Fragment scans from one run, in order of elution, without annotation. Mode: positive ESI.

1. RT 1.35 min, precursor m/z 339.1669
121.0884 | 4; 131.1282 | 4; 158.0807 | 4; 171.0479 | 4; 175.1183 | 100; 176.1203 | 4; 230.0879 | 3; 261.0913 | 2; 280.1142 | 5; 304.0404 | 3; 337.2479 | 4; 339.1647 | 72

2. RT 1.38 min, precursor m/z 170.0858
106.0421 | 3; 109.0616 | 3; 112.0877 | 2; 130.0976 | 8; 135.0413 | 4; 140.9839 | 3; 158.0860 | 6; 165.0547 | 100; 166.0367 | 3; 166.0574 | 11; 166.1462 | 3; 167.0581 | 3

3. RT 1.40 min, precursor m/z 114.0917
113.9632 | 17; 114.0913 | 100; 114.1324 | 4

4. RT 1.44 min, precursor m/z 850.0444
129.0528 | 10; 236.9601 | 23; 302.8235 | 10; 435.0402 | 11; 451.9485 | 11; 454.1101 | 9; 469.9618 | 9; 541.0456 | 10; 543.9660 | 14; 675.9913 | 19; 678.6553 | 12; 808.0139 | 100; 808.9964 | 19; 850.0558 | 34

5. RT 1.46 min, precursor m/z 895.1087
208.1079 | 18; 221.9505 | 19; 430.9752 | 25; 431.9503 | 25; 457.9944 | 18; 500.9869 | 26; 578.2747 | 18; 640.9340 | 19; 675.9729 | 45; 790.9821 | 24; 807.9936 | 94; 808.0143 | 100; 850.0614 | 69; 851.0336 | 31

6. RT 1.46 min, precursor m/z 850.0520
175.9855 | 8; 263.0014 | 8; 287.9502 | 8; 362.9156 | 9; 451.9695 | 7; 541.8140 | 9; 583.9795 | 10; 628.9002 | 8; 655.9866 | 7; 675.9222 | 10; 675.9806 | 23; 808.0070 | 100; 808.9970 | 19; 850.0446 | 45

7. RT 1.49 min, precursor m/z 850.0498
175.9864 | 13; 228.1160 | 12; 236.9557 | 10; 337.9574 | 12; 339.1527 | 10; 505.1288 | 12; 524.2018 | 10; 563.9622 | 11; 640.1203 | 10; 655.9863 | 11; 675.9872 | 32; 807.9998 | 100; 809.0102 | 27; 850.0562 | 68

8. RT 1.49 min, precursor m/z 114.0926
113.0208 | 11; 114.0919 | 100

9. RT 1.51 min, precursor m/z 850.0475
226.9105 | 8; 235.0579 | 6; 247.9294 | 6; 257.9520 | 5; 317.9397 | 5; 361.9381 | 7; 522.8636 | 6; 561.9668 | 5; 586.9509 | 5; 675.9839 | 8; 741.9898 | 5; 808.0031 | 100; 809.0078 | 11; 850.0416 | 34

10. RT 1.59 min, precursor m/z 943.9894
280.9293 | 14; 360.0437 | 2; 362.8450 | 10; 387.9129 | 14; 539.7690 | 7; 551.2442 | 6; 592.7625 | 6; 658.0744 | 17; 692.7898 | 14; 786.0126 | 10; 943.9894 | 100

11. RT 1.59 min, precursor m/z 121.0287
104.0103 | 14; 121.0288 | 100

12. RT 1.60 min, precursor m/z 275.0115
89.0596 | 23; 154.9696 | 34; 171.9258 | 8; 189.9939 | 54; 216.9790 | 39; 217.1180 | 18; 222.9881 | 26; 228.9822 | 23; 233.9668 | 31; 233.9867 | 69; 234.9876 | 34; 251.9888 | 100; 253.0001 | 44; 273.1836 | 37

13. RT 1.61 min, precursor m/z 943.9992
338.1348 | 15; 340.9893 | 11; 476.6605 | 11; 538.0438 | 11; 586.0013 | 15; 643.9020 | 19; 665.2253 | 13; 709.0156 | 5; 714.2701 | 11; 841.9812 | 15; 845.9537 | 14; 851.8928 | 18; 943.9951 | 100

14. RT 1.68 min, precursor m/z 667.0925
225.9456 | 5; 228.9149 | 6; 251.9234 | 5; 268.0573 | 5; 329.9566 | 7; 351.9586 | 5; 393.9742 | 9; 477.9837 | 14; 524.8561 | 7; 558.0325 | 9; 613.4813 | 11; 621.9778 | 7; 622.0274 | 100; 623.0290 | 30

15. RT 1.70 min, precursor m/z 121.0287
93.0667 | 12; 121.0295 | 100

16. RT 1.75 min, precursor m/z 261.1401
86.0957 | 44; 132.1029 | 100; 144.0780 | 67; 198.1077 | 39; 225.9933 | 48; 238.9446 | 46; 242.0355 | 58; 244.1169 | 46; 245.0862 | 43

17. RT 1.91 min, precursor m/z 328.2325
99.0556 | 11; 177.1107 | 19; 222.0720 | 22; 225.1243 | 12; 247.1248 | 13; 282.1630 | 10; 283.1781 | 100; 284.1773 | 29; 287.3036 | 11; 291.0097 | 11; 300.2675 | 20; 308.0028 | 13; 310.1933 | 12; 311.1471 | 16

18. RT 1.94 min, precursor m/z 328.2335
98.9819 | 10; 133.0837 | 25; 133.0988 | 11; 175.0722 | 8; 186.1071 | 10; 213.1740 | 11; 247.1253 | 8; 248.1119 | 11; 256.0432 | 7; 265.1344 | 7; 283.1760 | 100; 284.1796 | 10; 324.0824 | 9; 328.2328 | 70

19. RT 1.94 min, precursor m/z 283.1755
89.0887 | 43; 125.0919 | 51; 133.0929 | 100; 190.8762 | 39; 239.1459 | 41; 262.1354 | 13; 265.1552 | 32; 266.1618 | 81

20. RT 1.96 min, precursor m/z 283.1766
85.1026 | 13; 89.0627 | 14; 99.1304 | 12; 176.0701 | 9; 177.1114 | 10; 187.9957 | 8; 190.0311 | 12; 221.1448 | 10; 224.0961 | 12; 242.1810 | 10; 244.2314 | 10; 265.0864 | 10; 273.1452 | 14; 283.1795 | 100

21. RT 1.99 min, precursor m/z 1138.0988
144.0626 | 5; 144.0793 | 11; 217.0975 | 100; 218.1046 | 10; 258.1240 | 4; 364.9712 | 4; 385.1765 | 4; 679.3927 | 5; 759.7891 | 5; 790.9890 | 5; 834.6481 | 4; 922.0123 | 28; 923.0085 | 12; 949.2662 | 4

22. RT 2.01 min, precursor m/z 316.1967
89.0579 | 20; 103.0405 | 22; 131.0683 | 16; 157.0951 | 25; 171.0788 | 23; 173.0802 | 28; 175.0995 | 67; 194.0517 | 43; 263.1500 | 100; 279.1427 | 23; 280.1546 | 20; 282.1839 | 24; 283.0876 | 38; 297.1549 | 36

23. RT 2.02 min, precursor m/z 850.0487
167.0661 | 11; 228.9241 | 12; 409.9464 | 13; 431.9099 | 12; 492.9564 | 13; 563.9637 | 11; 608.2325 | 10; 675.9809 | 11; 676.0355 | 16; 723.3769 | 18; 725.2324 | 11; 807.9952 | 100; 809.0015 | 10; 850.0477 | 45

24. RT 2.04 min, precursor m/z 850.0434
166.0273 | 8; 213.9981 | 8; 245.9402 | 7; 340.9176 | 10; 407.1957 | 7; 431.9505 | 11; 583.9776 | 14; 635.9571 | 9; 652.7830 | 8; 655.9810 | 8; 675.9838 | 17; 808.0006 | 100; 809.0105 | 16; 850.0476 | 54

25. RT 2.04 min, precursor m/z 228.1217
121.0268 | 50; 125.0702 | 16; 127.0513 | 14; 156.1036 | 17; 185.9479 | 11; 211.1205 | 11; 213.0819 | 19; 228.1188 | 100

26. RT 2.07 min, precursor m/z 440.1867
183.1124 | 7; 213.0690 | 8; 226.1046 | 34; 226.1340 | 7; 227.0763 | 7; 228.1206 | 100; 229.1272 | 10; 237.0880 | 10; 315.1561 | 7; 331.2357 | 7; 336.0591 | 7; 373.2194 | 9; 421.7224 | 7; 425.2068 | 7

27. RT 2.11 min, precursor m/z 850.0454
110.0718 | 12; 149.0988 | 12; 313.1767 | 12; 400.2627 | 11; 411.9299 | 11; 411.9529 | 13; 456.9604 | 11; 460.9031 | 11; 563.9603 | 12; 642.2614 | 14; 675.9966 | 15; 807.9973 | 100; 809.0039 | 13; 850.0511 | 48

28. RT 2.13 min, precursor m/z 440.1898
143.0870 | 9; 201.0589 | 8; 213.1284 | 6; 226.1113 | 12; 227.0899 | 9; 228.1197 | 100; 229.1234 | 31; 235.0576 | 17; 248.1102 | 9; 249.1221 | 10; 249.1685 | 9; 266.1265 | 9; 292.0988 | 7; 365.1741 | 10

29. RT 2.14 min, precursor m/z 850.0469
250.9115 | 10; 299.9222 | 17; 385.0616 | 10; 389.1196 | 14; 543.2127 | 12; 592.1729 | 11; 655.9774 | 21; 669.7141 | 11; 675.9859 | 14; 768.5963 | 11; 808.0087 | 100; 809.0102 | 26; 848.1965 | 14; 850.0476 | 33

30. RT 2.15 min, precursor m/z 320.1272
106.0510 | 50; 169.1352 | 18; 171.1034 | 40; 173.1261 | 29; 206.0985 | 32; 255.9736 | 9; 261.1339 | 100; 274.1101 | 22; 279.0046 | 27; 279.0834 | 28; 312.1964 | 51; 318.1939 | 30

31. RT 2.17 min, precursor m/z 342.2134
103.0446 | 7; 121.1051 | 7; 177.1082 | 5; 185.1499 | 6; 191.0859 | 8; 192.0970 | 6; 192.1233 | 7; 235.1171 | 6; 251.1428 | 9; 253.1579 | 6; 261.9861 | 7; 297.1566 | 100; 298.1529 | 17; 342.2144 | 67

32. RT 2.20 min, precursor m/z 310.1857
85.0945 | 19; 89.0593 | 19; 95.0692 | 20; 103.0409 | 30; 133.0885 | 47; 163.1033 | 21; 195.1326 | 26; 230.9230 | 20; 264.0206 | 20; 268.9900 | 24; 282.1864 | 71; 291.0815 | 29; 291.2117 | 19; 310.1818 | 100

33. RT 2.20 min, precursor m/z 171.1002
153.0908 | 25; 171.1021 | 100

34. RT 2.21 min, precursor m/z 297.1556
99.1152 | 14; 133.0862 | 28; 136.0760 | 17; 150.1269 | 13; 192.0583 | 16; 200.0985 | 12; 208.1712 | 26; 211.0031 | 15; 226.1811 | 100; 255.2690 | 13; 257.2445 | 13; 269.2201 | 36; 295.1530 | 22; 295.1927 | 13

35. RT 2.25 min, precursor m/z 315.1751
102.0899 | 100; 124.1208 | 40; 136.0763 | 56; 158.0607 | 30; 173.1300 | 37; 187.1063 | 35; 209.1010 | 38; 297.1451 | 31; 299.1644 | 75; 315.1750 | 37

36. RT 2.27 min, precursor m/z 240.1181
112.0863 | 15; 158.0942 | 12; 165.0567 | 100; 166.9574 | 5; 170.0425 | 11; 187.1190 | 10; 195.1171 | 10; 197.1355 | 17; 199.1063 | 7; 205.1258 | 13; 223.0639 | 7

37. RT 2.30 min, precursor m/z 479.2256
93.0694 | 27; 97.0654 | 28; 121.0975 | 23; 148.0609 | 24; 167.1068 | 24; 195.1024 | 23; 227.1405 | 26; 235.1260 | 24; 271.1681 | 23; 279.9181 | 23; 289.1715 | 27; 299.8334 | 23; 315.1778 | 100; 316.1827 | 23

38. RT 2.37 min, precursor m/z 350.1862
121.0682 | 100; 155.0665 | 82; 156.0609 | 57; 199.0817 | 72; 201.1158 | 56; 218.1699 | 56; 219.1269 | 85; 233.1218 | 73; 247.0935 | 79; 269.1582 | 74; 294.0549 | 67; 334.1550 | 85; 342.8459 | 95; 348.1345 | 70

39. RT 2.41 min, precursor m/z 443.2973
117.0656 | 21; 160.0992 | 25; 178.1190 | 23; 213.0978 | 26; 231.1069 | 24; 234.1251 | 22; 248.1446 | 34; 257.1273 | 21; 278.1632 | 31; 353.1786 | 22; 360.8684 | 28; 385.3647 | 24; 398.2360 | 100; 428.2589 | 52

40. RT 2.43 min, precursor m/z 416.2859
89.0630 | 3; 103.0405 | 2; 133.0869 | 5; 177.1115 | 5; 184.1132 | 2; 275.1859 | 2; 327.2063 | 4; 342.2147 | 2; 371.2285 | 56; 372.2265 | 9; 373.2530 | 2; 397.1518 | 2; 398.2397 | 6; 416.2844 | 100

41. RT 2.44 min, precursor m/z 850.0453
183.1234 | 9; 201.1164 | 10; 219.1390 | 9; 255.1366 | 9; 319.9365 | 11; 339.7024 | 9; 568.1754 | 9; 621.0934 | 8; 675.9836 | 26; 763.3329 | 12; 774.9869 | 10; 808.0004 | 100; 809.0133 | 18; 850.0543 | 30

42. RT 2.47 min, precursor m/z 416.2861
133.0885 | 9; 177.1145 | 4; 178.1124 | 1; 221.1377 | 1; 283.1755 | 1; 309.1971 | 1; 327.1946 | 1; 371.1669 | 2; 371.2300 | 39; 372.2312 | 6; 372.3265 | 1; 373.2335 | 2; 398.2355 | 3; 416.2853 | 100

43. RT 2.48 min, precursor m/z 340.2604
81.0304 | 19; 133.0901 | 59; 173.1294 | 38; 175.0968 | 44; 209.1811 | 45; 217.1035 | 55; 227.1763 | 41; 251.1024 | 60; 281.1002 | 42; 282.1201 | 51; 295.1275 | 26; 297.1870 | 33; 322.2492 | 100; 338.1855 | 38

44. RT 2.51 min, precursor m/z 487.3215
160.0953 | 5; 204.1214 | 20; 248.1478 | 15; 257.0697 | 3; 292.1800 | 7; 336.2133 | 8; 380.2285 | 7; 414.2761 | 6; 415.2756 | 3; 424.2584 | 4; 442.2227 | 5; 442.2642 | 100; 443.2708 | 13; 472.2801 | 6

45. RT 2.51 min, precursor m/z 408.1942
116.0372 | 12; 144.1004 | 11; 187.0715 | 11; 201.1265 | 14; 212.0798 | 12; 249.1686 | 8; 274.8741 | 8; 282.1226 | 10; 298.1915 | 11; 303.1349 | 8; 349.1795 | 47; 365.1938 | 8; 391.1501 | 10; 408.1951 | 100

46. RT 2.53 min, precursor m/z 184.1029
97.9701 | 9; 112.1074 | 5; 113.9626 | 4; 116.0697 | 19; 141.9601 | 9; 143.9628 | 4; 151.0397 | 54; 152.0420 | 11; 158.0885 | 8; 158.1192 | 5; 159.9763 | 4; 175.1187 | 100; 175.1927 | 4; 176.1253 | 5

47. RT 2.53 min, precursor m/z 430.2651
86.0620 | 24; 133.0876 | 33; 138.0556 | 16; 143.1048 | 19; 170.0615 | 18; 177.1107 | 42; 204.1461 | 15; 228.1291 | 31; 328.2037 | 19; 385.1974 | 21; 394.1898 | 17; 412.2588 | 39; 415.2527 | 100; 416.2563 | 31

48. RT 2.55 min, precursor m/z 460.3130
133.0845 | 8; 160.0951 | 2; 177.1151 | 5; 177.1459 | 1; 204.1243 | 2; 292.1698 | 1; 371.2258 | 2; 415.2075 | 2; 415.2537 | 23; 416.2585 | 6; 442.2637 | 2; 443.9562 | 1; 452.2308 | 2; 460.3135 | 100

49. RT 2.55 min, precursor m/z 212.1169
90.9025 | 15; 91.0530 | 21; 125.9833 | 26; 151.1449 | 17; 167.1033 | 9; 177.1329 | 14; 195.0562 | 3; 195.7693 | 5; 206.0591 | 19; 212.1157 | 100

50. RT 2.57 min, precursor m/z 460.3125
89.0616 | 1; 131.0872 | 1; 133.0886 | 5; 177.1124 | 6; 178.1142 | 2; 221.1387 | 3; 265.1646 | 1; 292.1811 | 2; 415.2542 | 24; 415.3364 | 1; 416.2597 | 7; 442.2686 | 7; 443.2722 | 1; 460.3116 | 100

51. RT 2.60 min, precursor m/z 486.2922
114.0888 | 9; 166.0870 | 10; 176.1266 | 9; 204.1204 | 22; 248.1540 | 26; 277.1223 | 12; 292.1756 | 36; 336.2014 | 20; 352.2382 | 10; 424.2481 | 11; 442.2673 | 26; 459.2921 | 16; 470.2666 | 10; 486.2899 | 100

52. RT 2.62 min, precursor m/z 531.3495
176.1276 | 10; 190.1074 | 9; 204.1227 | 8; 205.1268 | 9; 248.1483 | 47; 292.1802 | 35; 293.1802 | 15; 336.2067 | 16; 380.2205 | 7; 458.2962 | 10; 486.2880 | 100; 487.2960 | 35; 516.2992 | 11; 521.5789 | 7

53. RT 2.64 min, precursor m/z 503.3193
89.0573 | 13; 143.1181 | 13; 225.1900 | 15; 226.1101 | 20; 248.1496 | 29; 264.1795 | 20; 292.1740 | 37; 299.1040 | 20; 300.1609 | 14; 336.2052 | 25; 486.2957 | 100; 487.2974 | 29; 489.3096 | 13; 501.5167 | 14

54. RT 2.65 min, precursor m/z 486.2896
120.0825 | 21; 206.1468 | 21; 250.1691 | 23; 274.1117 | 21; 280.1570 | 23; 292.1789 | 22; 299.1472 | 24; 314.1538 | 25; 391.2391 | 26; 412.2614 | 19; 429.1714 | 31; 471.2620 | 35; 473.6534 | 26; 486.2918 | 100

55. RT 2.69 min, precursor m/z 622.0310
147.0795 | 4; 287.9588 | 4; 290.9216 | 6; 291.1636 | 4; 329.9559 | 4; 336.1320 | 4; 408.5014 | 4; 422.2624 | 4; 525.3086 | 4; 540.0054 | 11; 584.2397 | 4; 592.0195 | 4; 592.6027 | 4; 622.0276 | 100

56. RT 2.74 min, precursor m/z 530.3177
165.0881 | 14; 176.1327 | 14; 183.1132 | 13; 248.1531 | 15; 249.1512 | 14; 292.1824 | 34; 307.6844 | 14; 310.1926 | 18; 327.1327 | 19; 359.2849 | 14; 385.2134 | 19; 438.2949 | 15; 500.8000 | 13; 530.3210 | 100

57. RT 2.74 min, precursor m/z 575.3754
129.0770 | 29; 204.1245 | 29; 246.1589 | 35; 292.1836 | 32; 293.1817 | 37; 294.1827 | 31; 336.2016 | 31; 343.2079 | 29; 442.8404 | 32; 467.0579 | 29; 530.3188 | 100; 532.3419 | 30; 558.2798 | 31; 560.3199 | 56

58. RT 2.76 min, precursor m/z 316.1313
139.0981 | 40; 145.0815 | 43; 159.0907 | 100; 160.0724 | 43; 160.1304 | 37; 165.9935 | 37; 170.0830 | 55; 199.1115 | 41; 239.2355 | 44; 251.1274 | 42; 274.1252 | 43; 301.1548 | 57; 306.0515 | 38; 316.1337 | 81

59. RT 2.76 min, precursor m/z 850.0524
209.1318 | 9; 228.1227 | 10; 228.9117 | 10; 260.1064 | 8; 292.1953 | 8; 359.9451 | 9; 563.9637 | 11; 564.9681 | 9; 676.0057 | 12; 685.1105 | 9; 808.0031 | 100; 808.9976 | 8; 842.2224 | 15; 850.0532 | 25

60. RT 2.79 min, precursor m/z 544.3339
133.0837 | 21; 218.1347 | 22; 262.1644 | 93; 263.1657 | 28; 306.1883 | 100; 307.1889 | 26; 307.2102 | 20; 350.2210 | 98; 351.2190 | 30; 394.2401 | 95; 395.2487 | 19; 530.3209 | 30; 541.2588 | 45; 544.3406 | 70

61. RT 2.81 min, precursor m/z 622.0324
246.9263 | 7; 248.1499 | 6; 292.1745 | 9; 322.1845 | 6; 336.2067 | 9; 380.2350 | 8; 415.9727 | 7; 475.9773 | 5; 475.9975 | 6; 574.3511 | 27; 575.3499 | 15; 576.3510 | 8; 604.3654 | 8; 622.0316 | 100

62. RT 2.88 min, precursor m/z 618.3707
230.1387 | 11; 248.1479 | 18; 249.1544 | 17; 292.1718 | 36; 331.9573 | 12; 336.2025 | 53; 337.2098 | 13; 349.9567 | 11; 380.2259 | 38; 413.9740 | 15; 424.2573 | 38; 540.0017 | 19; 590.3797 | 18; 618.3739 | 100

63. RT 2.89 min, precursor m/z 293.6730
121.0366 | 57; 127.1443 | 100; 156.0137 | 91; 166.0899 | 83; 177.1156 | 78; 196.0831 | 86; 203.1082 | 45; 234.0742 | 71; 235.0938 | 63; 236.1383 | 95; 241.0839 | 67; 271.1339 | 44; 277.0960 | 68; 291.8281 | 50

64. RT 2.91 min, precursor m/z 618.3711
95.0378 | 42; 204.1078 | 80; 246.0146 | 45; 247.9317 | 43; 252.1142 | 50; 290.9829 | 41; 307.9648 | 49; 336.2144 | 50; 351.9737 | 39; 380.2189 | 58; 415.9620 | 45; 473.1308 | 47; 540.0035 | 42; 618.3697 | 100

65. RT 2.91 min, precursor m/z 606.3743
105.0433 | 9; 187.1076 | 6; 204.0862 | 6; 215.1378 | 6; 265.1693 | 7; 271.0108 | 7; 272.1801 | 6; 274.0423 | 6; 317.1118 | 6; 528.1048 | 7; 588.4069 | 7; 589.3146 | 7; 599.7682 | 9; 606.3689 | 100

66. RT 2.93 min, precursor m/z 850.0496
166.0277 | 11; 223.1465 | 9; 286.1516 | 10; 299.9298 | 15; 341.0740 | 11; 542.9536 | 10; 543.9510 | 13; 563.9680 | 16; 624.0843 | 9; 675.9947 | 31; 725.4625 | 10; 808.0042 | 100; 809.0114 | 35; 850.0505 | 42

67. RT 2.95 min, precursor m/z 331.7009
137.0624 | 58; 142.0866 | 91; 149.0610 | 56; 165.0900 | 37; 177.1257 | 38; 179.1107 | 54; 235.0942 | 36; 235.1265 | 38; 248.1534 | 48; 259.1279 | 40; 277.1515 | 40; 292.1675 | 100; 308.2029 | 68; 315.1286 | 43

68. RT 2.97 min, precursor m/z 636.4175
177.1156 | 3; 197.0532 | 2; 228.1161 | 3; 255.1335 | 2; 309.1903 | 2; 394.2421 | 2; 503.3093 | 2; 508.2511 | 3; 575.2964 | 2; 591.3588 | 11; 592.3628 | 3; 627.2955 | 2; 634.3857 | 2; 636.4178 | 100

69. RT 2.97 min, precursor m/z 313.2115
89.0576 | 24; 103.0438 | 15; 133.0845 | 23; 177.1080 | 11; 199.0232 | 17; 214.1126 | 19; 258.1452 | 14; 259.1047 | 20; 264.1920 | 12; 267.1951 | 14; 296.1811 | 100; 296.6788 | 20; 307.1621 | 24; 311.2522 | 17

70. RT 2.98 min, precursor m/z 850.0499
91.0566 | 10; 359.9462 | 13; 523.9452 | 12; 655.9678 | 9; 675.9711 | 12; 695.9882 | 10; 726.3671 | 10; 758.3500 | 10; 761.0464 | 11; 807.9433 | 12; 807.9998 | 100; 808.0903 | 12; 809.0020 | 20; 850.0528 | 49

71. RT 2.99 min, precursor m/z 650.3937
103.0364 | 22; 125.0653 | 11; 163.0968 | 9; 167.1222 | 10; 262.1631 | 9; 280.9914 | 10; 318.1288 | 10; 437.2914 | 9; 527.7300 | 12; 632.3851 | 14; 633.4114 | 10; 635.4029 | 11; 648.3229 | 13; 650.3976 | 100

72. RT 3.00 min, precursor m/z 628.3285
165.1284 | 20; 226.1003 | 19; 228.1264 | 22; 236.0891 | 26; 271.1464 | 25; 283.1569 | 21; 377.0827 | 20; 402.9126 | 18; 407.1361 | 30; 457.2600 | 21; 468.0030 | 23; 498.1530 | 26; 569.3182 | 76; 628.3288 | 100

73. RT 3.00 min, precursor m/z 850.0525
214.1301 | 12; 227.9297 | 10; 228.9230 | 11; 250.9136 | 10; 359.9665 | 10; 431.9399 | 11; 583.9680 | 11; 608.0756 | 10; 675.9808 | 23; 746.3549 | 11; 808.0007 | 100; 808.9969 | 25; 847.4571 | 16; 850.0486 | 42

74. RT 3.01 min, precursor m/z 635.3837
89.0575 | 22; 103.0372 | 8; 133.0856 | 35; 134.0867 | 9; 177.1127 | 30; 221.1403 | 19; 265.1664 | 16; 283.1693 | 9; 309.1911 | 10; 353.2108 | 8; 397.2403 | 12; 415.2487 | 9; 460.2787 | 7; 635.3895 | 100

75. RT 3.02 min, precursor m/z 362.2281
89.0590 | 33; 142.0858 | 37; 144.0672 | 40; 203.1074 | 36; 221.1384 | 58; 248.1599 | 53; 292.1818 | 53; 318.1002 | 35; 321.1915 | 31; 334.1338 | 48; 336.2005 | 100; 338.2103 | 36; 353.7147 | 85; 354.2119 | 39

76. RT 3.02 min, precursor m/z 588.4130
133.0876 | 11; 201.0862 | 7; 212.0987 | 8; 234.0777 | 6; 296.9280 | 6; 297.1305 | 6; 312.1703 | 7; 430.9212 | 7; 452.0888 | 7; 476.2789 | 7; 510.2310 | 8; 586.1797 | 7; 586.3795 | 7; 588.4103 | 100

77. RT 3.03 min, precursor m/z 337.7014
89.0605 | 44; 133.0863 | 91; 166.0900 | 37; 177.1106 | 69; 210.1164 | 30; 218.0983 | 40; 221.1400 | 45; 232.1304 | 70; 233.0742 | 25; 244.1457 | 24; 301.2080 | 28; 306.1885 | 36; 319.2062 | 30; 329.1884 | 100

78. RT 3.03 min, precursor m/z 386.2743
103.0762 | 18; 133.0819 | 16; 192.1308 | 13; 228.1259 | 16; 262.1669 | 19; 296.1635 | 22; 319.1490 | 17; 349.2318 | 13; 362.0686 | 13; 369.2494 | 100; 370.2597 | 15; 371.2300 | 17; 380.2200 | 15; 386.2777 | 17

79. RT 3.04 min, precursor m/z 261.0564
104.0254 | 13; 105.0297 | 3; 125.0956 | 2; 156.0205 | 3; 158.0374 | 100; 158.0740 | 2; 159.0376 | 3; 160.0356 | 9; 171.1025 | 3; 172.0552 | 4; 180.0569 | 2; 227.1293 | 4; 245.1391 | 6; 261.0557 | 83

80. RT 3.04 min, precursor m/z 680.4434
97.0621 | 6; 133.0850 | 18; 136.0743 | 9; 183.1244 | 5; 190.1035 | 8; 211.1411 | 6; 255.1156 | 7; 309.1892 | 6; 372.1577 | 6; 580.2928 | 8; 635.3930 | 16; 636.3893 | 8; 656.3677 | 6; 680.4452 | 100

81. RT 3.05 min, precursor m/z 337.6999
120.9875 | 53; 133.0864 | 100; 166.0900 | 72; 188.0671 | 51; 188.1001 | 47; 189.0484 | 57; 206.1393 | 57; 214.1477 | 49; 218.1462 | 47; 233.1662 | 52; 279.1205 | 68; 285.1823 | 50; 296.1267 | 49; 329.6924 | 58

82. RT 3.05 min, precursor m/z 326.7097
89.0611 | 36; 117.0931 | 48; 133.0831 | 100; 156.1408 | 33; 177.1159 | 46; 233.1242 | 26; 259.0350 | 24; 260.0670 | 28; 261.1436 | 25; 265.1337 | 24; 306.1525 | 24; 318.6886 | 27; 325.1161 | 26; 325.1993 | 31

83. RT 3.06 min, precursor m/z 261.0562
104.0254 | 13; 105.0300 | 2; 158.0372 | 100; 159.0389 | 6; 160.0355 | 15; 201.0534 | 2; 245.1426 | 3; 261.0553 | 92

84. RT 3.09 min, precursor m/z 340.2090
89.0604 | 99; 90.0651 | 10; 102.0682 | 25; 124.0777 | 10; 133.0865 | 96; 135.0910 | 14; 146.0900 | 11; 151.0949 | 10; 155.0983 | 33; 177.1126 | 100; 178.1160 | 21; 199.1257 | 16; 221.1367 | 27; 340.2124 | 16

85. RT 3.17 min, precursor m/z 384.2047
89.0605 | 41; 103.0394 | 27; 133.0857 | 100; 134.1194 | 22; 188.1082 | 19; 260.1412 | 23; 286.0286 | 20; 320.2168 | 18; 328.1376 | 25; 354.2377 | 19; 369.2041 | 22; 373.2081 | 19; 376.1512 | 29; 384.2020 | 39

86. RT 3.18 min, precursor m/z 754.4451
103.0403 | 43; 117.0883 | 9; 133.0905 | 18; 177.1123 | 15; 197.1109 | 9; 266.1271 | 9; 282.7860 | 9; 333.2130 | 9; 457.2342 | 13; 507.6553 | 9; 547.1532 | 10; 638.7216 | 10; 738.4133 | 17; 754.4420 | 100

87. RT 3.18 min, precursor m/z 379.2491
90.0637 | 31; 103.0396 | 36; 113.0489 | 25; 133.0842 | 100; 147.0696 | 47; 155.1012 | 32; 160.0786 | 42; 199.1256 | 29; 221.1394 | 54; 233.1931 | 27; 245.1253 | 43; 261.1468 | 28; 344.1741 | 26; 362.7194 | 24

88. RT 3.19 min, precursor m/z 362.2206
87.0442 | 30; 96.0899 | 30; 219.0729 | 25; 228.1588 | 27; 242.1731 | 26; 278.2156 | 26; 303.1139 | 26; 308.2303 | 39; 308.2666 | 42; 310.2262 | 39; 326.2286 | 83; 327.2374 | 100; 345.1289 | 64; 345.2617 | 37

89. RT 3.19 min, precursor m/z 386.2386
80.0551 | 15; 89.0607 | 74; 117.0924 | 10; 124.0778 | 11; 133.0859 | 100; 134.0876 | 10; 146.0923 | 15; 155.0957 | 19; 156.1017 | 10; 175.0957 | 22; 177.1139 | 75; 205.1423 | 13; 353.2236 | 12; 384.2344 | 16

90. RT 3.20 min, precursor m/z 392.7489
89.0598 | 69; 90.0648 | 7; 133.0865 | 100; 175.0985 | 10; 177.1112 | 49; 192.8624 | 8; 199.1244 | 20; 210.1144 | 7; 221.1382 | 13; 265.1647 | 12; 340.2141 | 9; 384.2386 | 26; 384.7452 | 9; 391.1643 | 8

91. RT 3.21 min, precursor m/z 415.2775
87.0469 | 36; 119.0533 | 23; 133.0864 | 100; 134.0962 | 24; 176.0953 | 26; 177.1197 | 32; 184.0571 | 29; 226.1153 | 24; 265.1655 | 27; 327.2103 | 26; 334.1848 | 25; 353.2238 | 25; 362.1281 | 25; 407.2671 | 26

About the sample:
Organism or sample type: Homo sapiens
Instrument: maXis
Preparation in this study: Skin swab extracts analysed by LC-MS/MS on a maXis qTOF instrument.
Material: skin swab extract
Project: skin swabs
